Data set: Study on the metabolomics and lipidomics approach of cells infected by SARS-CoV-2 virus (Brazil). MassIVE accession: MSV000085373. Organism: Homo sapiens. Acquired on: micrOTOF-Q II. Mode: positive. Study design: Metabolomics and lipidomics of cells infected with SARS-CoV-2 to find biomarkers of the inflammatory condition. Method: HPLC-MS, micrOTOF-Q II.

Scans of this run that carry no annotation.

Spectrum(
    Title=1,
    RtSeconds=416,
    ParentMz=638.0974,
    mz=[293.0983, 132.0638, 294.1010, 347.0144, 114.0525, 397.2180, 153.0943, 537.9019, 104.0724, 400.0658, 491.2421, 285.1803, 572.3140, 618.1805, 261.0063, 432.8802, 506.1548],
    abundance=[100.0, 19.4, 10.7, 9.4, 3.6, 3.3, 2.8, 2.7, 2.4, 2.4, 2.3, 2.2, 2.1, 2.1, 2.0, 2.0, 2.0]
)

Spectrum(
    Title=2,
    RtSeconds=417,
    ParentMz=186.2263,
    mz=[130.1579, 186.2267, 131.1608, 128.1427],
    abundance=[100.0, 21.4, 12.8, 7.7]
)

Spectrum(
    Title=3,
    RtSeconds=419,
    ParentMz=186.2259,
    mz=[130.1568, 186.2254, 128.1423, 131.1614],
    abundance=[100.0, 34.0, 11.7, 9.0]
)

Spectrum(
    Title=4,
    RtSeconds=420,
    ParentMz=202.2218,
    mz=[142.1570, 100.1087, 143.1628, 101.1101, 202.2193, 128.1359, 115.0508, 49.0378],
    abundance=[100.0, 53.6, 13.9, 9.4, 8.3, 7.5, 4.9, 4.5]
)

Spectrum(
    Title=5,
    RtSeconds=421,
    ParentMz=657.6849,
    mz=[315.0846, 293.1003, 316.0916, 368.0222, 120.0949, 295.1837, 402.2048, 425.0294, 132.0683, 263.1614, 357.2122, 401.0017, 346.0466, 498.2091, 296.1925, 427.2424, 97.0699, 129.0972],
    abundance=[100.0, 14.9, 13.1, 8.7, 8.5, 8.5, 8.2, 7.9, 7.7, 7.7, 7.5, 7.5, 7.4, 7.2, 7.0, 6.9, 6.7, 6.7]
)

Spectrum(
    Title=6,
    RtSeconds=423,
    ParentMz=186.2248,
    mz=[130.1580, 128.1414, 131.1626],
    abundance=[100.0, 10.2, 7.6]
)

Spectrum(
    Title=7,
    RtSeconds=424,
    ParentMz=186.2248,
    mz=[130.1591, 186.2252, 131.1612, 128.1412, 129.1415],
    abundance=[100.0, 34.6, 15.2, 8.5, 5.2]
)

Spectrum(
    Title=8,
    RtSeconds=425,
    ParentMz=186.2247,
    mz=[130.1580, 186.2263, 128.1406, 131.1563],
    abundance=[100.0, 21.3, 10.5, 6.8]
)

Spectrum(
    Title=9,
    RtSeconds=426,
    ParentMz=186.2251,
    mz=[130.1576, 131.1618, 128.1400, 127.0962, 128.9682],
    abundance=[100.0, 10.7, 8.8, 2.9, 2.0]
)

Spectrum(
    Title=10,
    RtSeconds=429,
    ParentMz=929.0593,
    mz=[639.1234, 293.0992, 120.0745, 529.7583, 332.1252, 650.8378, 914.6875, 316.1821, 641.8777, 295.1122, 358.1636, 440.2090, 447.1814, 498.3360, 761.3519, 896.4678, 399.2129, 532.3159],
    abundance=[100.0, 89.4, 82.3, 67.4, 63.8, 48.2, 43.3, 42.6, 39.7, 38.3, 38.3, 37.6, 37.6, 37.6, 37.6, 37.6, 36.2, 36.2]
)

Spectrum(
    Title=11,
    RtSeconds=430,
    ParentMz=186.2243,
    mz=[130.1564, 131.1569, 186.2229, 129.1420, 127.0910, 128.1540, 100.0631, 97.0378, 99.0631],
    abundance=[100.0, 16.5, 13.1, 4.2, 2.8, 2.7, 2.5, 2.3, 2.1]
)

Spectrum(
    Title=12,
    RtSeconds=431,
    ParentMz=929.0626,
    mz=[120.0733, 614.8361, 129.1038, 639.1010, 324.1430, 334.1182, 385.2540, 722.3700, 308.1595, 424.2086, 601.3218, 327.1654, 440.2514, 651.3176, 332.1248, 390.2070, 716.7583, 112.0236],
    abundance=[100.0, 56.1, 49.7, 49.7, 47.4, 41.6, 41.0, 39.3, 37.0, 37.0, 35.8, 35.3, 34.7, 34.7, 33.5, 32.4, 32.4, 30.6]
)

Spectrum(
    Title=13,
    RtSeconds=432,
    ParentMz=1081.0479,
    mz=[316.1287, 298.1246, 129.0966, 120.0798, 473.2719, 344.1995, 314.1633, 385.2427, 275.1690, 587.3143, 309.1558, 686.3633, 615.3175, 315.0847, 367.2379, 398.1855, 681.3423, 940.5141],
    abundance=[100.0, 80.6, 75.1, 71.2, 69.1, 60.6, 56.3, 47.9, 44.2, 40.3, 39.7, 39.4, 37.3, 35.8, 35.4, 33.9, 33.9, 33.0]
)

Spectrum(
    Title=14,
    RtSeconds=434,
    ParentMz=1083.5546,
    mz=[316.1323, 298.1299, 551.3035, 293.0994, 679.3457, 120.0753, 358.2219, 1083.5409, 143.1177, 473.2630, 480.3055, 940.4752, 686.3755, 461.2353, 284.1887, 491.2654, 614.3170, 103.0521],
    abundance=[100.0, 53.7, 39.5, 33.4, 29.8, 29.6, 28.1, 27.5, 27.3, 24.7, 24.7, 24.5, 23.0, 22.4, 21.4, 21.1, 20.3, 19.9]
)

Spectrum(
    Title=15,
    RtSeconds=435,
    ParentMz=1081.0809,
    mz=[316.1341, 120.0790, 473.2715, 411.2043, 367.2454, 344.1959, 284.2143, 315.0840, 551.3247, 861.4734, 327.1861, 678.8452, 324.1708, 129.1036, 714.8915, 401.2076, 395.2197, 480.3206],
    abundance=[100.0, 64.3, 54.5, 42.6, 39.8, 39.6, 32.9, 26.9, 26.9, 25.9, 25.0, 24.9, 23.8, 23.2, 23.2, 22.6, 21.8, 21.4]
)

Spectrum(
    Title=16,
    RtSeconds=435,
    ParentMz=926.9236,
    mz=[638.0887, 293.0997, 129.1028, 367.2303, 650.3126, 110.0670, 558.2670, 427.2539, 714.3846, 587.3193, 408.2015, 373.2161, 326.1771, 360.2191, 353.1609, 401.2433, 372.1564, 296.1667],
    abundance=[100.0, 97.3, 38.6, 32.2, 31.3, 29.8, 24.3, 23.4, 23.4, 22.5, 21.9, 21.3, 20.7, 20.7, 20.4, 20.4, 19.8, 18.8]
)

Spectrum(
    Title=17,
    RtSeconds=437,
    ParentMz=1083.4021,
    mz=[120.0826, 316.1216, 473.2737, 284.1926, 293.0970, 315.0789, 298.1180, 549.2862, 129.0837, 324.1447, 551.2983, 714.8692, 383.2131, 397.2079, 785.4317, 341.1722, 332.1264, 686.3602],
    abundance=[100.0, 75.8, 67.4, 55.1, 54.1, 52.0, 51.2, 48.4, 43.2, 41.1, 39.3, 37.9, 37.5, 35.8, 30.9, 30.5, 27.7, 27.7]
)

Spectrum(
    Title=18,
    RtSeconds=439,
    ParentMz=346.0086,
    mz=[302.0208, 112.0987, 303.0322, 111.0903, 346.0132, 258.0327, 113.0953, 313.2053, 97.0724, 259.0414, 99.9497, 133.9739, 95.0481, 96.9516, 305.9940, 100.9447, 131.0078, 114.9740],
    abundance=[100.0, 97.3, 34.0, 31.9, 31.0, 30.0, 19.0, 15.6, 14.0, 11.2, 9.4, 8.7, 8.5, 8.5, 6.9, 6.5, 6.5, 6.3]
)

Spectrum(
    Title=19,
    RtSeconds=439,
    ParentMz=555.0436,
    mz=[324.0710, 368.0443, 352.0488, 396.0547, 293.0387, 292.0329, 325.0678, 346.0106, 125.0023, 299.0648, 369.0433, 112.0341, 347.0052, 414.9600, 99.0137, 120.0798, 511.9374, 346.1198],
    abundance=[100.0, 73.3, 67.4, 54.8, 39.6, 33.3, 27.4, 25.6, 24.4, 23.3, 22.6, 22.2, 22.2, 20.0, 19.6, 18.9, 18.9, 18.2]
)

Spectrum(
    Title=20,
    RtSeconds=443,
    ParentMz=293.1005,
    mz=[132.0701, 114.0502, 293.1012, 102.0519, 160.0587, 109.0745, 113.9578, 101.0421, 133.0639, 161.0492, 115.9692, 131.9860, 188.0828, 117.0119],
    abundance=[100.0, 95.9, 56.4, 48.1, 29.5, 13.1, 12.1, 9.3, 8.8, 8.8, 6.3, 6.0, 3.3, 3.0]
)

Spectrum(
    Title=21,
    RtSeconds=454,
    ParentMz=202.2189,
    mz=[142.1621, 100.1078, 101.1093, 95.0193, 142.0871],
    abundance=[100.0, 43.7, 18.4, 14.7, 3.4]
)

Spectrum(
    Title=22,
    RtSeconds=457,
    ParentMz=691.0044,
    mz=[346.0101, 647.0464, 349.1389, 454.2403, 347.0117, 302.0436, 585.0124, 386.0111, 281.1683, 347.1494, 345.0127, 437.9296, 465.2904, 172.0366, 583.4465, 603.0307, 98.9728, 247.0893],
    abundance=[100.0, 80.7, 57.1, 56.3, 55.5, 47.1, 45.4, 44.5, 40.3, 40.3, 38.6, 38.6, 37.8, 37.0, 37.0, 37.0, 36.1, 36.1]
)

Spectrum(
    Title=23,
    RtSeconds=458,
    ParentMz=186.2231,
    mz=[130.1571, 99.0550, 128.1495, 95.0165, 116.9651, 87.0228, 117.0796, 132.9878, 132.1597],
    abundance=[100.0, 26.9, 19.5, 13.6, 12.5, 10.5, 9.9, 6.5, 5.4]
)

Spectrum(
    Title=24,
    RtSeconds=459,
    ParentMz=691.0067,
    mz=[647.0241, 346.0148, 315.0703, 603.0283, 501.1118, 113.0545, 423.2104, 344.2379, 389.9762, 98.0759, 314.1961, 128.0983, 351.0098, 451.0500, 610.8810, 523.0850, 350.0170, 110.0569],
    abundance=[100.0, 48.1, 41.4, 37.0, 27.4, 24.5, 24.0, 23.6, 23.1, 22.1, 22.1, 21.6, 21.6, 21.2, 20.2, 19.7, 19.2, 18.8]
)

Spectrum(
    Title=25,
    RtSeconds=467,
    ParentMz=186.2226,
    mz=[130.1589, 131.1521, 186.2244, 101.0319, 111.1132, 126.0081, 145.1295],
    abundance=[100.0, 22.1, 19.1, 11.0, 9.7, 6.5, 5.4]
)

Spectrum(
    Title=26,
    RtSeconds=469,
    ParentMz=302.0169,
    mz=[284.1093, 286.1334, 285.1264, 130.0573, 255.1523, 253.1250, 97.0583, 107.0405, 127.9826, 299.1308, 225.0975, 267.1137, 283.0967, 105.0684, 274.1386, 282.1349, 300.1362, 260.9767],
    abundance=[100.0, 90.7, 86.0, 42.6, 37.2, 34.9, 32.6, 32.6, 32.6, 31.8, 27.1, 27.1, 26.4, 24.8, 23.3, 23.3, 23.3, 21.7]
)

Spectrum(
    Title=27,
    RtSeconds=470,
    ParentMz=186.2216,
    mz=[130.1600, 118.9633, 186.2221, 128.1424],
    abundance=[100.0, 14.8, 14.4, 12.4]
)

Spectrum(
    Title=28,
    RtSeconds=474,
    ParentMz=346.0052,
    mz=[302.0201, 112.0978, 258.0327, 98.0777, 303.0247, 115.9819, 130.9600, 326.2667, 97.0736, 111.0930, 114.9687, 99.9429, 132.9827, 128.9837, 135.9390, 175.9944, 302.1590, 156.9857],
    abundance=[100.0, 58.9, 19.7, 15.9, 15.0, 14.6, 13.4, 12.1, 10.9, 10.6, 10.4, 8.0, 6.5, 5.7, 5.7, 5.7, 5.7, 5.6]
)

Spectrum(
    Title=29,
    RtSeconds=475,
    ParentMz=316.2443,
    mz=[115.0608, 258.1636, 116.0579, 110.0506, 157.0823, 281.2146, 111.0372, 269.2352, 279.1953, 282.1944, 257.0782, 273.1507, 314.1867, 272.1285, 107.0778, 263.7405, 271.2486, 201.1439],
    abundance=[100.0, 87.3, 76.2, 71.4, 66.7, 66.7, 65.1, 60.3, 58.7, 58.7, 53.9, 38.1, 33.3, 30.2, 27.0, 22.2, 22.2, 17.5]
)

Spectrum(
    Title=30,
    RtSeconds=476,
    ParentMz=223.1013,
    mz=[91.0506, 95.0796, 109.0937, 124.0475, 94.0402, 153.0434, 139.0459, 108.0386, 182.0145, 121.0577, 81.0259],
    abundance=[100.0, 44.1, 32.3, 32.3, 31.5, 29.9, 14.2, 13.4, 12.6, 9.4, 6.3]
)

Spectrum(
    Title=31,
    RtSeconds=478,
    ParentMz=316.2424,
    mz=[95.0746, 124.0655, 257.1681, 293.1537, 269.1472, 115.0384, 252.0991, 302.1079, 297.1327, 84.9580, 103.0516, 287.9033, 126.0693, 313.7349],
    abundance=[100.0, 97.8, 97.8, 89.1, 86.9, 76.1, 76.1, 76.1, 58.7, 47.8, 34.8, 23.9, 21.7, 17.4]
)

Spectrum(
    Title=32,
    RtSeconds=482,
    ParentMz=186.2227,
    mz=[130.1575, 52.8926, 128.1408, 145.8748, 139.9902, 145.1158],
    abundance=[100.0, 10.2, 8.2, 7.1, 2.0, 2.0]
)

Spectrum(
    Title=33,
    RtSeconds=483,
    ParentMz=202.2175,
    mz=[142.1573, 100.1081, 95.0791, 145.0177, 141.0198],
    abundance=[100.0, 91.0, 43.1, 10.4, 5.6]
)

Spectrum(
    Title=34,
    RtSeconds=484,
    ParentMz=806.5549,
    mz=[806.5638, 272.1216, 132.0664, 293.0901, 375.1724, 298.1413, 595.9739, 115.0842, 695.0175, 508.2295, 654.9797, 315.1787, 315.0950, 425.1997, 692.0052, 427.2871, 636.9554, 350.0960],
    abundance=[100.0, 24.1, 22.5, 18.5, 18.1, 16.9, 16.9, 16.1, 16.1, 15.7, 15.7, 14.9, 14.1, 14.1, 14.1, 13.7, 13.7, 13.3]
)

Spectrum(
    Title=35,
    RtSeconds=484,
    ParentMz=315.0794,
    mz=[315.0829, 269.1228, 257.1749, 104.0458, 288.0124, 270.1128, 261.1769, 271.0952, 299.1840, 272.1968, 225.9319, 280.1982, 285.7431, 130.0070],
    abundance=[100.0, 12.4, 9.9, 6.3, 5.7, 5.3, 5.0, 4.6, 4.6, 4.0, 3.4, 3.4, 2.2, 1.5]
)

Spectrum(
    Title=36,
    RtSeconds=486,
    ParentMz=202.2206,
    mz=[142.1614, 100.1092, 107.0840, 100.0413],
    abundance=[100.0, 55.4, 18.8, 3.8]
)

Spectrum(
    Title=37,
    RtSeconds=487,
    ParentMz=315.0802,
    mz=[315.0764, 257.1660, 108.0752, 313.3068, 257.0711, 129.0713, 253.1674, 291.7229, 271.0721, 313.1641, 273.0880, 290.9085],
    abundance=[100.0, 4.5, 4.1, 3.8, 3.8, 3.7, 3.2, 2.7, 2.5, 2.5, 1.8, 0.9]
)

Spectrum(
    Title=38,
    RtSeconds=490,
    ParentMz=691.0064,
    mz=[346.0112, 184.0682, 647.0164, 550.5061, 602.0191, 302.0012, 337.0580, 516.1288, 463.2749, 688.4291, 112.0896, 350.0548, 671.6072, 385.9518, 565.3006, 315.0749, 367.9836, 659.0581],
    abundance=[100.0, 77.9, 43.5, 39.0, 39.0, 33.8, 33.1, 29.2, 28.6, 28.6, 27.3, 27.3, 27.3, 26.6, 26.6, 26.0, 26.0, 24.7]
)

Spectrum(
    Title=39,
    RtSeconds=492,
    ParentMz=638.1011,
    mz=[293.1022, 132.0634, 294.0999, 295.1131, 294.2016, 368.0114, 93.0616, 116.0652, 184.0756, 326.1634, 347.0114, 554.7191, 461.8859, 476.3739, 535.0693, 99.0234, 115.0637, 508.9146],
    abundance=[100.0, 20.8, 19.1, 9.3, 6.7, 5.5, 5.0, 4.5, 4.4, 4.1, 4.0, 4.0, 3.8, 3.8, 3.8, 3.7, 3.7, 3.6]
)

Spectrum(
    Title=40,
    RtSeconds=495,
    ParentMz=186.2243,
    mz=[130.1554, 117.9709, 128.1421, 115.0505, 141.1244],
    abundance=[100.0, 18.3, 11.0, 10.4, 2.2]
)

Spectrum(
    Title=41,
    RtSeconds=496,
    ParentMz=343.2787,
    mz=[258.0190, 283.1877, 325.2484, 302.0302, 124.9672, 320.9286, 262.2386, 284.1782, 264.2918, 111.0867, 341.2393, 95.0758, 255.0471, 291.1806, 80.9707, 281.2316, 101.9804, 112.0923],
    abundance=[100.0, 58.6, 48.4, 41.4, 33.7, 32.5, 31.8, 30.6, 29.3, 28.0, 28.0, 26.7, 26.7, 24.8, 21.6, 21.0, 19.1, 17.2]
)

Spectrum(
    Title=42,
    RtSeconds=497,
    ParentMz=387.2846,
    mz=[97.0633, 109.0675, 324.0032, 325.0442, 368.1997, 101.0506, 302.0222, 281.2353, 369.2411, 169.1161, 295.1276, 346.9986, 337.0113, 369.0334, 271.2032, 142.1521, 262.2762, 356.0276],
    abundance=[100.0, 79.5, 69.1, 64.5, 49.5, 48.6, 44.9, 40.2, 39.3, 37.4, 35.5, 35.5, 32.7, 32.7, 31.8, 30.8, 29.0, 22.4]
)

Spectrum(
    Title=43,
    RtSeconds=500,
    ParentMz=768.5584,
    mz=[625.5194, 627.5392, 626.5146, 766.5756, 629.5503, 628.5380, 332.2894, 292.0941, 460.1792, 690.9876, 107.0770, 293.1027, 282.2797, 431.1469, 507.4122, 630.5181, 328.2601, 367.2779],
    abundance=[100.0, 89.3, 75.6, 48.2, 39.9, 37.2, 22.0, 17.0, 15.8, 14.9, 14.3, 14.3, 14.0, 13.4, 13.1, 13.1, 12.8, 12.8]
)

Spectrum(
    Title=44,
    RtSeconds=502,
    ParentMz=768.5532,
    mz=[768.5637, 627.5383, 625.5128, 626.5099, 628.5402, 766.5534, 629.5323, 107.0826, 95.0822, 625.7177, 511.0688, 709.4744, 358.1591, 624.4850, 98.9870, 280.2516, 362.2574, 690.6747],
    abundance=[100.0, 96.1, 73.7, 46.5, 46.3, 26.7, 18.5, 17.9, 14.6, 14.2, 12.6, 12.1, 10.9, 10.1, 9.5, 9.1, 9.1, 9.1]
)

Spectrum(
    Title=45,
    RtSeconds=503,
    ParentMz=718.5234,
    mz=[716.4852, 577.5109, 578.5162, 576.5029, 575.5033, 576.6288, 715.4619, 103.0447, 528.3378, 86.0901, 293.0979, 434.9275, 577.7119, 643.0380, 114.0551, 677.3583, 290.1443, 302.0213],
    abundance=[100.0, 48.2, 38.9, 37.4, 35.0, 25.3, 24.1, 21.0, 21.0, 19.8, 19.8, 19.1, 17.9, 17.9, 17.5, 17.5, 16.7, 16.7]
)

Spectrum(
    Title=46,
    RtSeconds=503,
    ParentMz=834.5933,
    mz=[834.6041, 575.5104, 576.5151, 498.3495, 679.3475, 382.9484, 98.9869, 778.9297, 512.2144, 583.3196, 305.1916, 384.9008, 609.2642, 110.0956, 124.9973, 509.1740, 428.2972, 728.0029],
    abundance=[100.0, 97.3, 78.1, 65.8, 65.8, 63.0, 56.2, 54.8, 50.7, 46.6, 45.2, 45.2, 45.2, 43.8, 43.8, 43.8, 41.1, 38.4]
)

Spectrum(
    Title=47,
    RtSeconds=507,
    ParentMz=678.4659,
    mz=[678.4705, 676.4531, 124.9962, 285.0672, 295.2089, 675.4777, 366.1331, 646.3688, 546.8899, 138.0637, 146.9755, 383.9786, 625.0363, 524.3564, 390.9941, 453.0428, 313.2381, 340.9627],
    abundance=[100.0, 50.7, 14.3, 8.7, 7.6, 7.1, 6.8, 5.9, 5.5, 5.3, 5.3, 5.3, 5.3, 4.9, 4.8, 4.4, 4.1, 4.1]
)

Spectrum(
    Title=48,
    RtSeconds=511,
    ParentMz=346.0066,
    mz=[302.0200, 112.1010, 344.2788, 97.0757, 303.0233, 258.0286, 111.0853, 113.0921, 346.0091, 285.2039, 100.9501, 99.9390, 99.0820, 127.9854, 97.9635, 107.9627, 156.0232, 311.2429],
    abundance=[100.0, 66.0, 63.2, 25.0, 23.4, 23.0, 22.5, 21.1, 21.1, 14.0, 12.5, 11.9, 11.5, 10.0, 9.4, 9.4, 9.4, 8.6]
)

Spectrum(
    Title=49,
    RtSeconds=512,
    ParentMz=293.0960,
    mz=[132.0664, 293.0923, 114.0534, 102.0470, 129.0666, 135.9699, 133.0695, 93.0710, 107.0854, 160.1193, 158.9667, 160.0544, 136.1584, 157.0551, 50.8969, 214.7613],
    abundance=[100.0, 75.8, 70.8, 47.5, 40.0, 37.5, 36.7, 30.8, 30.0, 30.0, 29.2, 22.5, 20.0, 16.7, 10.8, 6.7]
)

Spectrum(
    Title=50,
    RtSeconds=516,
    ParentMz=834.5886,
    mz=[575.5268, 799.3210, 124.9904, 510.5001, 671.6055, 576.5283, 374.2669, 763.4210, 703.4389, 831.3951, 339.2576, 203.8592, 577.5135, 431.1787, 802.9189, 570.2971, 774.1799, 633.2441],
    abundance=[100.0, 40.0, 33.6, 33.6, 32.8, 32.0, 30.4, 30.4, 29.6, 29.6, 28.8, 28.0, 28.0, 26.4, 25.6, 24.8, 24.8, 23.2]
)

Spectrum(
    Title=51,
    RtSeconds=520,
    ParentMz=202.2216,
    mz=[142.1566, 100.1079, 143.1692, 100.2043, 143.4847, 113.7787],
    abundance=[100.0, 44.7, 10.1, 5.3, 3.8, 3.1]
)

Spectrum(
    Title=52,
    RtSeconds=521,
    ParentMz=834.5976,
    mz=[834.6052, 575.4942, 337.2661, 756.7935, 756.9342, 123.0777, 544.3228, 578.4984, 723.2260, 367.2489, 458.9378, 105.0632, 266.9918, 339.3204, 696.4229, 324.0049, 542.3270, 542.4905],
    abundance=[100.0, 32.2, 25.5, 20.4, 20.4, 19.9, 19.9, 19.9, 18.4, 17.3, 16.8, 15.8, 15.8, 15.8, 15.8, 15.3, 15.3, 15.3]
)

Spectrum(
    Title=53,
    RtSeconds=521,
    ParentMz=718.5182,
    mz=[577.5216, 716.4899, 576.5049, 575.5006, 184.0732, 124.9967, 578.5565, 579.5385, 715.5047, 588.7530, 104.1016, 378.2729, 615.6275, 716.7311, 703.5719, 313.2811, 441.1622, 640.7545],
    abundance=[100.0, 85.5, 48.8, 46.4, 33.4, 27.6, 24.2, 15.6, 13.6, 9.6, 9.4, 9.1, 9.1, 9.1, 8.9, 7.5, 7.0, 7.0]
)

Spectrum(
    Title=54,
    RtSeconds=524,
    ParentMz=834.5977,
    mz=[834.5922, 575.5096, 576.4888, 524.2928, 346.0060, 286.1267, 577.7366, 342.2992, 485.8800, 810.5161, 374.9650, 577.5034, 358.1762, 504.4647, 649.4940, 692.0046, 621.4968, 105.1131],
    abundance=[100.0, 79.7, 68.3, 38.5, 33.8, 33.1, 30.4, 29.7, 29.1, 29.1, 26.3, 25.0, 24.3, 23.0, 23.0, 21.6, 20.9, 20.3]
)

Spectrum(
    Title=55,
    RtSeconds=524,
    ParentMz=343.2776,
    mz=[325.2547, 112.1014, 302.0274, 300.0335, 286.1436, 99.0821, 109.0929, 327.2926, 124.9950, 326.2428, 173.0994, 98.9758, 99.8698, 111.0996, 132.0419, 306.1259, 96.0805, 291.2253],
    abundance=[100.0, 65.9, 53.0, 43.2, 35.6, 34.8, 33.3, 30.3, 28.8, 28.0, 25.8, 23.5, 18.9, 18.9, 18.9, 18.2, 17.4, 12.9]
)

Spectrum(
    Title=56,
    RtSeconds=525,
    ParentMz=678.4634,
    mz=[678.4713, 676.4550, 345.9893, 124.9977, 293.0843, 503.2646, 675.4263, 104.1107, 265.0290, 284.7650, 347.0298, 432.3248, 552.4532, 614.1404, 286.1337, 407.0594, 423.4543, 544.3331],
    abundance=[100.0, 63.1, 6.2, 6.1, 6.1, 5.7, 5.6, 5.2, 5.1, 5.0, 4.8, 4.2, 4.0, 3.9, 3.8, 3.8, 3.8, 3.8]
)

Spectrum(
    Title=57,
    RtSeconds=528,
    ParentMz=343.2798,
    mz=[264.2727, 325.2464, 302.0378, 326.2633, 112.1004, 97.0842, 300.0244, 117.0736, 326.0745, 269.2016, 95.0862, 132.9482, 338.7670, 98.9738, 260.0221, 86.0883, 327.2646, 184.0372],
    abundance=[100.0, 66.5, 58.1, 53.1, 46.9, 44.1, 38.5, 37.8, 37.1, 35.7, 33.6, 31.5, 29.4, 27.3, 27.3, 26.6, 26.6, 25.2]
)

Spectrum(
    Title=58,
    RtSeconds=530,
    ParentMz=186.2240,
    mz=[130.1603, 132.1532, 122.0505, 112.1425],
    abundance=[100.0, 16.7, 9.1, 7.2]
)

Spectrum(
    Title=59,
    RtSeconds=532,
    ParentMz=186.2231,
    mz=[130.1546, 131.1600, 116.0643, 128.1624],
    abundance=[100.0, 23.3, 14.8, 14.5]
)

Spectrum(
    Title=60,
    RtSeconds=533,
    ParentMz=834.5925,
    mz=[834.5980, 576.4981, 577.5217, 575.5095, 559.4188, 313.2690, 595.3647, 107.1139, 265.2397, 320.6720, 337.2740, 619.0372, 472.5408, 558.4265, 415.1953, 583.3187, 772.4108, 789.2440],
    abundance=[100.0, 52.2, 51.6, 43.9, 20.4, 16.6, 16.6, 14.5, 14.2, 12.8, 12.8, 12.8, 12.1, 12.1, 11.1, 10.4, 10.4, 10.0]
)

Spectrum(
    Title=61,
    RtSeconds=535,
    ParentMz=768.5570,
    mz=[627.5309, 625.5170, 628.5406, 626.5186, 629.5504, 766.5684, 341.2935, 184.0798, 124.9953, 630.5474, 725.5497, 392.0320, 340.2950, 98.9822, 91.0410, 104.1055, 109.0884, 739.0308],
    abundance=[100.0, 50.0, 44.5, 33.0, 22.3, 21.2, 11.7, 7.4, 5.7, 5.6, 5.5, 5.2, 5.0, 4.9, 4.8, 4.4, 4.2, 4.2]
)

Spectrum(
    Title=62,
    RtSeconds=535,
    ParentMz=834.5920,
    mz=[834.5957, 575.5030, 577.5144, 576.4954, 567.6255, 559.4427, 125.0041, 146.9787, 480.3254, 736.4335, 184.0844, 367.9952, 457.2206, 701.4922, 784.5148, 325.0930, 461.7162, 566.3148],
    abundance=[100.0, 78.2, 77.4, 61.3, 36.6, 33.1, 32.4, 30.3, 28.9, 27.5, 25.3, 24.6, 24.6, 24.6, 23.9, 23.2, 23.2, 23.2]
)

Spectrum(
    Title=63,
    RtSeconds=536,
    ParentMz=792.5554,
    mz=[652.5302, 651.5347, 653.5524, 341.3051, 654.5318, 519.2001, 98.9754, 105.0630, 475.1779, 782.5876, 143.0889, 786.6303, 655.5162, 606.3367, 306.9556, 520.5263, 651.7488, 184.0626],
    abundance=[100.0, 95.1, 51.9, 13.6, 11.5, 10.1, 9.5, 8.6, 8.4, 8.2, 7.8, 7.8, 7.6, 7.2, 7.0, 7.0, 7.0, 6.8]
)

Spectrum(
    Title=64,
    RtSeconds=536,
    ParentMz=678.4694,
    mz=[678.4686, 676.4447, 124.9968, 331.0425, 95.0774, 535.4264, 493.4627, 99.0903, 675.4614, 184.0943, 536.4597, 676.2302, 554.6528, 627.4088, 634.2690, 104.0991, 495.4066, 628.6101],
    abundance=[100.0, 40.4, 8.8, 5.5, 4.8, 4.8, 4.6, 4.4, 4.1, 4.0, 3.8, 3.8, 3.6, 3.6, 3.6, 3.5, 3.5, 3.3]
)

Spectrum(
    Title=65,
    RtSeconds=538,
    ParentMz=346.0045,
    mz=[302.0172, 112.0965, 111.0902, 97.0683, 113.1030, 303.0219, 114.0528, 114.9643, 344.2728, 98.0715, 99.0955, 259.0197, 145.9813, 114.1235, 101.9562, 116.9864, 97.9669, 102.0833],
    abundance=[100.0, 83.7, 41.1, 34.5, 22.1, 21.2, 11.6, 10.9, 10.9, 10.7, 10.3, 10.3, 10.1, 9.9, 8.6, 8.6, 8.1, 8.1]
)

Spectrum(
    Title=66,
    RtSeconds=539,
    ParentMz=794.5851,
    mz=[653.5501, 656.5824, 786.6339, 184.0767, 784.6295, 415.2088, 628.3778, 783.5388, 124.9987, 787.6302, 723.5829, 785.6516, 655.7137, 654.5531, 519.4186, 563.9484, 763.4869, 452.2578],
    abundance=[100.0, 88.3, 74.5, 51.0, 50.0, 47.1, 45.1, 43.1, 42.2, 38.2, 37.3, 37.3, 36.3, 33.3, 32.4, 32.4, 32.4, 31.4]
)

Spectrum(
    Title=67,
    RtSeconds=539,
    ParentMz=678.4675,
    mz=[678.4680, 676.4612, 124.9974, 605.2411, 675.4263, 109.0939, 433.0968, 487.2979, 574.9697, 659.3875, 490.3373, 662.1414, 104.1044, 488.1533, 655.0000, 557.3036, 655.6198, 663.0754],
    abundance=[100.0, 46.0, 16.8, 3.8, 3.8, 3.4, 3.4, 3.4, 3.4, 3.3, 3.2, 3.1, 3.0, 3.0, 2.8, 2.7, 2.6, 2.6]
)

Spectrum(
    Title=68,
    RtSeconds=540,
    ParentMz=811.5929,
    mz=[124.9968, 468.3157, 104.1166, 469.3131, 450.2804, 703.5886, 341.9967, 769.0516, 529.3622, 726.5653, 302.0021, 796.2404, 756.2802, 470.3008, 552.4956, 420.2436, 786.6296, 346.0117],
    abundance=[100.0, 68.3, 63.4, 54.1, 37.9, 30.4, 25.5, 24.9, 24.2, 24.2, 22.4, 22.4, 21.7, 20.5, 20.5, 19.9, 19.9, 19.3]
)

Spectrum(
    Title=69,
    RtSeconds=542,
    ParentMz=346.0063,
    mz=[302.0178, 112.0932, 258.0409, 111.0887, 303.0140, 97.0795, 113.9616, 287.8986, 164.9692, 346.0106, 214.0307, 99.0897, 115.9733, 155.9852, 259.0274, 300.0273, 260.0170, 146.9599],
    abundance=[100.0, 44.8, 37.9, 32.1, 31.8, 24.9, 19.1, 17.9, 16.1, 15.5, 15.1, 14.8, 14.6, 14.2, 12.1, 12.1, 11.8, 11.5]
)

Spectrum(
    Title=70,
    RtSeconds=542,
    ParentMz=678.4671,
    mz=[678.4674, 676.4576, 125.0012, 184.0734, 675.4615, 104.1193, 549.1289, 499.9050, 563.1058, 520.7319, 545.9422, 665.4554, 135.1176, 300.8575, 522.3938, 393.0364, 645.3892, 395.1897],
    abundance=[100.0, 44.2, 13.2, 10.0, 5.9, 4.9, 3.8, 3.6, 3.6, 3.4, 3.4, 3.3, 3.1, 2.9, 2.9, 2.9, 2.9, 2.8]
)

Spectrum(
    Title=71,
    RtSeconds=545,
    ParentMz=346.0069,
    mz=[302.0253, 112.0957, 258.0291, 111.0864, 97.0724, 172.0409, 303.0329, 127.9604, 147.0765, 282.1935, 264.2620, 112.9907, 188.0500, 114.0995, 158.0213, 125.0050, 99.0846, 256.0242],
    abundance=[100.0, 75.7, 42.3, 34.4, 23.3, 18.6, 14.6, 11.1, 10.1, 10.1, 9.3, 8.3, 8.3, 8.0, 7.8, 7.6, 7.0, 7.0]
)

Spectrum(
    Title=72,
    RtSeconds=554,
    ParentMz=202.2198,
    mz=[100.1066, 142.1541, 130.1603, 146.1425, 143.1695, 108.0443],
    abundance=[100.0, 99.4, 10.3, 8.3, 6.8, 3.8]
)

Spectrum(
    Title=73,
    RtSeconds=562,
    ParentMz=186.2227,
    mz=[130.1553, 186.2234, 131.1589, 134.1471],
    abundance=[100.0, 25.0, 19.8, 2.4]
)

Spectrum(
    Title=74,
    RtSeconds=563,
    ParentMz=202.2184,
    mz=[142.1577, 100.1079, 143.1692, 163.1378, 106.8573, 84.9576],
    abundance=[100.0, 67.7, 18.3, 13.5, 4.1, 3.3]
)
